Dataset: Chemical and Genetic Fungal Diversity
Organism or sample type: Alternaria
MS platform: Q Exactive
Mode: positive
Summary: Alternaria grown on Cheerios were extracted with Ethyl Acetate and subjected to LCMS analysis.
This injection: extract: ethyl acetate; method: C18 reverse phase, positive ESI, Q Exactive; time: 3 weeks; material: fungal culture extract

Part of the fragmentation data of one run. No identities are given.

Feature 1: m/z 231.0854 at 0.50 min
99.0438 100
231.0830 94
117.0544 79
121.0281 77
185.0917 63
57.0337 58
151.0725 58
71.0490 58
139.0388 48
95.0489 40

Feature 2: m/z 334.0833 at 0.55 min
288.0521 100
270.0416 82
293.0575 78
311.0678 19
158.9736 14
252.0301 8
257.0801 8
289.0533 7
294.0605 7
136.0613 7

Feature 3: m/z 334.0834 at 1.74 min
293.0575 100
288.0522 73
270.0417 59
311.0681 25
299.0336 17
287.0342 16
294.0605 9
158.9736 8
86.0598 6
257.0804 6

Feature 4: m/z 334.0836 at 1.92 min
288.0520 100
270.0416 90
293.0574 84
121.0281 21
311.0682 19
158.9734 10
289.0561 8
252.0300 7
294.0613 7
271.0457 7

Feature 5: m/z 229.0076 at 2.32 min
104.9920 100
147.0049 51
229.0077 40
103.0152 15
121.0281 4
109.1009 3
62.9818 3
179.0699 2

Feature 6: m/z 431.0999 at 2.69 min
253.0376 100
271.0481 72
431.0993 26
276.0533 8
235.0264 8
254.0410 7
272.0518 5
201.0430 4
209.0478 4
294.0638 2

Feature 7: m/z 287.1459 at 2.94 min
163.0722 100
181.0828 29
113.0594 28
151.0723 21
225.1088 15
195.1128 14
195.0981 10
165.0878 6
223.1074 4
157.0968 3

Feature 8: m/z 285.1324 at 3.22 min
117.0695 100
183.0647 94
163.0748 76
285.1307 62
139.0386 59
135.0801 55
225.1114 52
195.0646 46
197.0801 45
207.1011 41

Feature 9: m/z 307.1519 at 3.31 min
193.1218 100
307.1555 16
169.0855 10
164.0698 10
203.1062 7
194.1253 7
243.0528 6
200.1458 6
261.1473 6
116.1065 5

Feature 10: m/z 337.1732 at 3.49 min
224.0887 100
113.0206 47
337.1705 45
206.0782 29
154.0834 7
225.0922 5
106.0625 5
156.1015 3
86.0961 3
184.0963 3

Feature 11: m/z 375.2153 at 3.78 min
299.1637 100
85.0645 91
161.0956 77
95.0853 71
113.0958 60
357.2050 56
107.0853 53
221.0918 53
281.1529 52
175.1109 47

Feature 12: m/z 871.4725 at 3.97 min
458.2222 100
386.2012 16
459.2253 14
187.0813 7
414.1947 2

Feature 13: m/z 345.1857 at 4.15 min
177.0878 100
207.0984 57
163.0722 50
186.1120 34
239.1244 8
291.1945 6
269.1342 4
178.0915 4
253.1393 3
175.0386 3

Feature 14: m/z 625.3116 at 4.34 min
249.1064 100
337.1584 94
563.2753 66
217.0802 39
369.1844 34
261.1064 24
595.3017 24
367.1685 19
531.2498 13
293.1324 11

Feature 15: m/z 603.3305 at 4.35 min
207.0984 100
177.0879 77
283.1506 57
163.0723 20
301.1610 18
239.1244 15
195.0986 11
225.1088 11
269.1352 9
253.1400 8

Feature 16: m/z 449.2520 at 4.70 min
119.0852 100
107.0852 100
413.2313 98
135.0800 78
395.2203 70
95.0853 67
121.1009 61
431.2416 58
93.0696 58
449.2479 55

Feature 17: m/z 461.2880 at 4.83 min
85.0646 100
283.1684 89
121.1008 80
443.2766 69
113.0593 62
461.2944 51
265.1584 41
425.2658 39
301.1788 37
97.0645 29

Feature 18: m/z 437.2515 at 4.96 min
419.2412 100
159.1164 94
401.2290 88
371.2206 82
177.1269 80
389.2310 70
315.1946 68
149.0957 64
81.0697 54
133.1009 52

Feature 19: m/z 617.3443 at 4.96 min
207.0984 100
177.0879 95
195.0985 77
165.0879 45
283.1507 38
237.1089 31
253.1403 27
223.1295 20
239.1243 19
269.1348 15

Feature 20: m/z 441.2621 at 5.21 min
441.2597 100
147.1165 58
119.0853 23
381.2412 23
95.0853 21
105.0697 20
109.1009 19
363.2306 19
81.0697 18
107.0853 17

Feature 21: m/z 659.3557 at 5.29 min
177.0877 100
207.0982 99
283.1503 36
163.0720 21
239.1243 9
269.1347 9
253.1398 9
301.1606 8
208.1014 5
178.0917 4

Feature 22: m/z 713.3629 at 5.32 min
337.1584 100
651.3273 72
369.1844 42
683.3525 17
652.3299 14
207.0983 11
177.0878 11
413.2106 11
338.1612 8
261.1063 7

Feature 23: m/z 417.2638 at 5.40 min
271.2046 100
119.0852 96
120.0652 91
417.2654 78
95.0853 76
81.0697 76
159.1163 70
93.0696 68
161.1321 68
107.0852 67

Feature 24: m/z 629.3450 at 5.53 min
207.0983 100
177.0878 99
283.1505 57
301.1608 12
253.1401 6
208.1017 4
284.1530 4
269.1349 4
178.0918 3
315.1769 2

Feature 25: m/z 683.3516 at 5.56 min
337.1583 100
369.1843 21
683.3530 14
338.1609 8

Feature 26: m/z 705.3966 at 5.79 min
207.0984 100
177.0878 98
283.1505 53
301.1609 13
377.2129 6
253.1401 6
208.1016 5
284.1536 4
359.2026 4
178.0920 4

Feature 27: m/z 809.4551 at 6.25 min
365.1687 100
321.1791 88
366.1720 12
322.1824 10
62.9818 9
339.1897 3
362.2062 3
212.1277 3
133.0233 2

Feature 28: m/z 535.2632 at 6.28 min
407.2545 100
104.9921 86
429.2365 48
489.2576 32
408.2580 13
448.2808 10
430.2402 7
495.2677 6
490.2607 5
467.2749 5

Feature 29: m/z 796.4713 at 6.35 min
352.1850 100
353.1891 11
130.0237 10
351.1578 3

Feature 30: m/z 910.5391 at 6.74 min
452.2755 100
453.2788 15
450.2600 13
236.0886 12
451.2632 11
482.2521 8
434.2652 8
481.2539 4
257.1870 4

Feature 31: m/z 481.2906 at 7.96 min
481.2909 100
355.2231 29
86.0962 13
356.2266 4
87.0995 3
285.1996 2
396.2491 2
284.1962 2
171.1124 1
172.1158 1

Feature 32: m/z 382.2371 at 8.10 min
382.2330 100
178.0858 70
69.0698 60
168.1015 28
159.1164 27
239.1788 24
145.1009 21
83.0853 21
81.0697 19
314.1742 19

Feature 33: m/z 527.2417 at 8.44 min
287.0291 100
415.1638 79
413.1491 56
486.2145 35
527.2413 27
296.0657 26
456.1915 25
414.1563 25
412.1404 24
504.2245 23

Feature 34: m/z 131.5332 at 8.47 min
86.0963 100
111.0199 14
91.0541 14

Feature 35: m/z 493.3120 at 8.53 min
493.3118 100
452.2755 76
407.2757 29
236.0887 24
453.2790 14
434.2649 7
380.2175 6
283.2624 6
408.2822 4
381.2242 4

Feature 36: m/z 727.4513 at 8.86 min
343.1868 100
299.1972 79
344.1907 10
727.4507 9
300.2005 8
210.1484 7
69.0699 7
308.2943 5
340.2235 4
228.1581 4

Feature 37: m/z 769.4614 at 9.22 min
343.1867 100
299.1971 82
344.1901 12
300.2005 9
769.4614 7
340.2234 4
325.1768 2
449.2647 2

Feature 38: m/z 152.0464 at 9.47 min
111.0199 100
88.0040 48
112.0175 28
97.0093 25
89.0017 13
115.9637 12
100.0139 7
98.0070 7
133.9743 7
138.9797 6

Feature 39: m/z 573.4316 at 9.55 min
177.0878 100
207.0983 53
283.1505 12
253.1399 11
329.1922 7
465.3528 4
193.1191 3
178.0918 3
223.1293 2
301.1607 2

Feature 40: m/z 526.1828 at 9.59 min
372.0732 100
300.0003 83
243.9745 66
261.9850 66
485.1560 48
373.0796 47
271.9699 44
390.0837 44
231.0311 44
480.1512 40

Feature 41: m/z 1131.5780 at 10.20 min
934.4731 100
412.1559 66
484.2130 65
912.4920 56
1131.5771 55
502.2240 37
841.4417 36
236.0887 35
465.1305 30
525.2409 25

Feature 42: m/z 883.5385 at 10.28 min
472.2624 100
883.5364 51
418.2155 34
811.4791 23
865.5266 21
473.2659 18
400.2050 17
579.2991 13
454.2521 12
739.4222 11

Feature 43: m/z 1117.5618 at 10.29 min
1117.5629 100
898.4749 35
484.2133 27
827.4259 26
398.1399 23
412.1575 23
465.1301 21
470.1979 19
488.2079 15
502.2234 15

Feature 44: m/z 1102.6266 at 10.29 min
1102.6237 100
883.5366 91
811.4796 63
472.2623 47
579.2986 37
739.4216 25
884.5402 21
651.3558 20
812.4840 15
419.1733 11

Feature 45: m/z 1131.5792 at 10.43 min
934.4727 100
1131.5743 37
912.4902 31
484.2128 27
412.1557 26
236.0886 25
935.4762 24
434.2646 17
502.2233 17
501.2150 16

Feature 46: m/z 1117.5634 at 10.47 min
484.2129 100
412.1558 96
1117.5629 94
912.4908 87
502.2234 61
841.4397 42
525.2394 40
898.4742 38
913.4929 28
501.2164 26

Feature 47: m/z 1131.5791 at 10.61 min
912.4908 100
484.2127 80
1131.5786 79
412.1555 71
502.2233 58
841.4401 52
525.2393 36
465.1303 28
501.2160 28
769.3833 27

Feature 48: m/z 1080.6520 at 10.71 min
651.3557 100
579.2985 83
472.2625 48
883.5372 47
865.5266 40
633.3452 33
419.1736 33
433.1899 18
652.3589 16
580.3027 13

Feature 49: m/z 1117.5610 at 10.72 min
898.4745 100
1117.5621 65
827.4253 49
484.2128 32
470.1974 28
899.4788 26
398.1398 24
412.1565 23
488.2081 22
755.3659 20

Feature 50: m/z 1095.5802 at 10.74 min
451.1144 100
465.1304 96
595.2427 82
198.1120 80
609.2596 75
398.1402 74
412.1567 68
880.4639 58
898.4750 57
680.3085 55

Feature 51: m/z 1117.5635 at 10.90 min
912.4915 100
484.2126 86
412.1554 86
1117.5551 59
502.2233 56
841.4399 49
898.4730 37
525.2405 35
501.2157 29
913.4950 28

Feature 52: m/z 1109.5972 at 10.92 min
680.3082 100
609.2585 96
501.2160 87
465.1302 78
894.4801 76
912.4911 66
412.1556 59
484.2135 36
430.1663 30
637.2904 30

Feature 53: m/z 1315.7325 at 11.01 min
898.4739 100
484.2135 60
912.4896 58
412.1561 51
827.4256 45
502.2230 41
525.2408 31
470.1970 30
899.4788 29
886.4387 27

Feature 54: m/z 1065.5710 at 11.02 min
465.1302 100
609.2582 93
680.3083 80
412.1558 54
637.2899 39
868.4629 37
596.2520 30
440.1874 28
484.2130 26
438.1392 26

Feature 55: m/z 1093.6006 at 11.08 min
465.1306 100
438.1428 78
896.4935 63
878.4839 53
609.2581 49
412.1555 45
680.3084 45
607.2432 41
198.1121 35
364.0705 32

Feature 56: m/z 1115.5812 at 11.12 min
896.4952 100
1115.5831 97
825.4460 55
609.2958 42
412.1552 40
484.2135 29
897.4993 28
596.2516 25
465.1307 24
826.4511 20

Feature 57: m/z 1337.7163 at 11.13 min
1337.7112 100
484.2136 21
412.1555 20
909.4280 13
502.2233 13
236.0882 12
921.4643 11
380.2192 9
525.2396 9
398.1401 8

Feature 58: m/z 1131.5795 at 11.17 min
912.4911 100
484.2130 52
1131.5782 50
412.1557 44
841.4402 43
502.2234 31
525.2397 21
913.4937 21
501.2164 17
697.3111 15

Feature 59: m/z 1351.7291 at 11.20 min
1351.7278 100
923.4446 18
484.2129 16
412.1555 16
502.2236 10
912.4898 10
935.4788 9
841.4395 9
236.0886 8
525.2418 7

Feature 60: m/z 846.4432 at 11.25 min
418.1656 100
436.1751 66
459.1928 61
705.3174 50
400.1541 45
846.4452 26
419.1693 17
417.1584 16
460.1966 8
484.2125 7
